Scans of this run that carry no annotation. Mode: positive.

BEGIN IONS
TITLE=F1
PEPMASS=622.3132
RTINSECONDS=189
70.0595 11
84.0404 8
84.0745 6
86.0911 5
102.0510 5
110.0685 8
129.0992 13
152.0523 6
168.0628 5
183.1473 5
187.1043 6
201.1249 5
203.1022 100
204.1025 7
208.1095 8
212.1010 7
215.1001 5
216.0981 4
230.1170 7
231.0965 24
232.1014 5
240.1342 8
258.1434 6
342.1323 7
393.9727 10
415.9682 5
416.1947 6
455.9879 6
460.2012 5
475.9952 6
477.9858 7
483.2267 5
540.0078 25
541.0063 5
583.2914 5
601.3030 4
END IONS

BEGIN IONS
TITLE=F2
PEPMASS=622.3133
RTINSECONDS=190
70.0593 25
84.0763 6
101.0665 9
102.0517 5
110.0693 5
119.0779 4
129.0996 15
136.0594 8
140.0698 5
183.1474 8
185.0903 6
203.1018 100
204.1057 14
212.1017 8
215.1432 5
230.1163 9
231.0985 18
240.1347 6
243.1427 4
269.9351 4
341.1548 4
359.1532 6
393.9644 8
413.9778 9
415.9845 4
416.1878 6
442.2001 5
455.9873 8
460.1942 4
475.9974 9
477.9888 9
487.2526 4
540.0048 29
583.2818 6
589.2494 6
601.2994 7
END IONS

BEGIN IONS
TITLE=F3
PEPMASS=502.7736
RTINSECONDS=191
70.0587 22
72.0757 31
74.0547 47
84.0396 93
86.0925 100
101.0665 90
102.0510 20
110.0682 22
112.0844 17
118.0827 68
129.1004 37
136.0734 17
145.0940 36
155.0795 27
157.1311 47
161.0903 19
167.0796 16
172.1064 15
173.0899 20
185.1626 27
187.1062 59
189.0870 19
189.1234 35
215.1355 14
227.1103 23
269.1194 18
280.1647 65
299.1736 28
328.1605 34
345.1878 72
356.1607 16
446.2352 68
457.2062 35
458.2719 20
474.2313 99
475.2330 21
END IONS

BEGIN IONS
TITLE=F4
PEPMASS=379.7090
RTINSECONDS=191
72.0761 14
84.0737 10
86.0924 12
114.0874 13
119.0468 5
120.0778 7
129.0985 19
130.0837 25
136.0735 100
137.0750 6
147.1106 20
159.1108 58
160.1127 5
187.1069 5
215.1383 9
235.1448 33
236.1466 5
263.1407 12
310.1781 26
END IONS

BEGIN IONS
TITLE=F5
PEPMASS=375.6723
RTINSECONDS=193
72.0751 6
84.0399 8
84.0773 38
86.0926 18
88.0347 29
98.0208 8
102.0495 10
104.0487 22
110.0691 7
116.0665 5
129.0990 100
132.0992 6
136.0747 7
140.0310 5
143.0426 14
153.0640 6
159.0742 5
167.0422 5
171.0730 14
181.0598 5
185.0536 44
193.0950 4
203.0643 10
208.0690 5
219.0790 13
228.1005 5
231.0620 5
233.0936 6
240.1323 24
241.1268 6
243.1686 6
260.2004 24
263.1392 8
301.1217 5
343.1273 7
371.2312 10
END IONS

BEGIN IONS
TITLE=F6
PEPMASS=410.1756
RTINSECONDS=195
70.0599 19
84.0408 22
84.0767 17
86.0919 100
88.0352 9
102.0515 14
110.0668 39
112.0837 16
115.0839 13
116.0681 10
118.0835 22
129.0996 38
132.1003 22
136.0726 17
141.1042 13
143.1158 25
156.0981 15
183.1154 19
184.0991 10
189.1241 10
200.1473 10
201.1212 98
202.1248 13
212.1057 9
227.1162 12
229.1219 10
229.1558 24
240.1358 10
255.1076 17
272.1349 57
273.1397 9
341.1602 20
358.1841 51
369.1524 16
386.1801 93
387.1801 14
END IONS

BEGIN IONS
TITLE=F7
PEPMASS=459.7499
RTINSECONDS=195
70.0596 17
72.0762 7
84.0396 7
86.0912 19
102.0482 5
110.0677 8
120.0772 7
129.0968 9
136.0754 10
155.0771 9
169.1304 4
175.1189 5
185.0550 6
188.0693 5
197.1332 4
202.0799 8
215.1379 100
216.1444 9
230.0755 10
243.1292 4
272.1636 5
284.1229 4
291.1449 11
END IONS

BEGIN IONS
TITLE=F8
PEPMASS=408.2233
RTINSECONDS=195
70.0596 6
84.0397 18
84.0767 5
86.0917 62
98.0189 5
101.0666 5
102.0502 6
110.0658 13
112.0841 10
118.0830 12
129.1004 7
132.0992 14
136.0727 19
141.0981 14
143.1152 16
156.0996 25
165.0531 16
182.0781 13
183.1128 15
184.0968 6
189.1203 7
201.1228 100
212.1055 4
213.0851 5
227.1128 12
229.1587 5
255.1078 13
272.1374 29
315.1808 8
324.1333 4
341.1583 13
358.1839 39
369.1522 15
386.1798 74
387.1823 15
403.2086 5
END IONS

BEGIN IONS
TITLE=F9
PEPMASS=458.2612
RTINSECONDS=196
70.0608 24
72.0766 12
84.0387 10
84.0762 10
86.0916 29
102.0518 8
110.0650 11
129.0985 22
132.1003 5
136.0708 10
155.0789 10
159.1088 12
169.1326 6
185.0924 6
195.0736 4
197.1640 5
199.1073 9
201.1218 6
214.1246 4
215.1375 100
216.1397 12
228.1377 4
231.0620 5
235.0792 4
243.1364 4
272.1637 17
273.1642 6
291.1446 15
441.2273 5
END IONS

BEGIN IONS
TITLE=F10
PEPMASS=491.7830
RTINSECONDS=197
70.0599 18
84.0766 17
86.0915 89
87.0957 10
101.0652 12
102.0519 19
110.0673 16
129.1001 28
130.0837 12
142.1207 21
147.1107 21
152.1054 17
159.0753 14
169.0997 13
183.1475 27
185.0906 11
187.1061 48
187.1433 30
195.0752 11
197.1284 35
198.1311 14
203.1020 32
211.1436 34
213.0874 11
215.1369 16
231.0954 28
244.1644 100
245.1665 16
281.1452 14
291.1472 41
296.1608 11
302.1360 15
313.1830 14
325.1859 41
341.1821 14
358.2109 44
END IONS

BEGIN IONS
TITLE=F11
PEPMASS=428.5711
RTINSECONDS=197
70.0596 11
84.0768 12
86.0913 69
101.0661 10
102.0523 9
110.0684 18
112.0865 10
115.0824 10
116.0651 7
120.0772 11
129.0969 20
130.0978 10
141.1016 11
155.0801 7
156.0989 18
183.1128 13
187.1427 7
197.1017 12
197.1271 10
201.1217 100
202.1237 8
237.1376 6
243.1397 8
251.1127 9
269.1269 11
272.1388 6
285.1686 6
303.1788 7
311.1665 7
312.1322 19
328.2137 8
378.1797 7
383.1692 14
388.1836 7
400.1946 12
418.2142 6
END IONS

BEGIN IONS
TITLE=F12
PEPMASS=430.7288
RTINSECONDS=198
70.0601 8
84.0760 5
86.0912 25
88.0333 5
112.0832 9
115.0835 8
120.0751 7
129.0980 8
130.0632 5
141.0987 14
156.0994 17
166.0833 4
172.1080 4
183.1180 7
184.0999 6
197.1044 10
197.1267 5
201.1221 100
202.1256 17
203.1278 4
229.1187 12
240.1364 5
243.1378 5
255.1089 14
257.1772 5
285.1689 5
303.1794 4
312.1295 17
328.2126 12
383.1688 11
388.1936 6
400.1956 14
418.2067 6
END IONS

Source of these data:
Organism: Homo sapiens
Mass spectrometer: maXis
Study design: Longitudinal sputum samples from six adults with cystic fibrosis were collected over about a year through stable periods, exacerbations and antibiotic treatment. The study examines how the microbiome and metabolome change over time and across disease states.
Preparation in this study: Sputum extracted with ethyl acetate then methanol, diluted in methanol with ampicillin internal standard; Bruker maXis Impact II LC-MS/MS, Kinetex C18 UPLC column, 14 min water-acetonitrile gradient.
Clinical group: cystic fibrosis
Method: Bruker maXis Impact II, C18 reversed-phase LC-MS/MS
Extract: ethyl acetate and methanol
Material: sputum
Data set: Longitudinal CF Sputum Samples
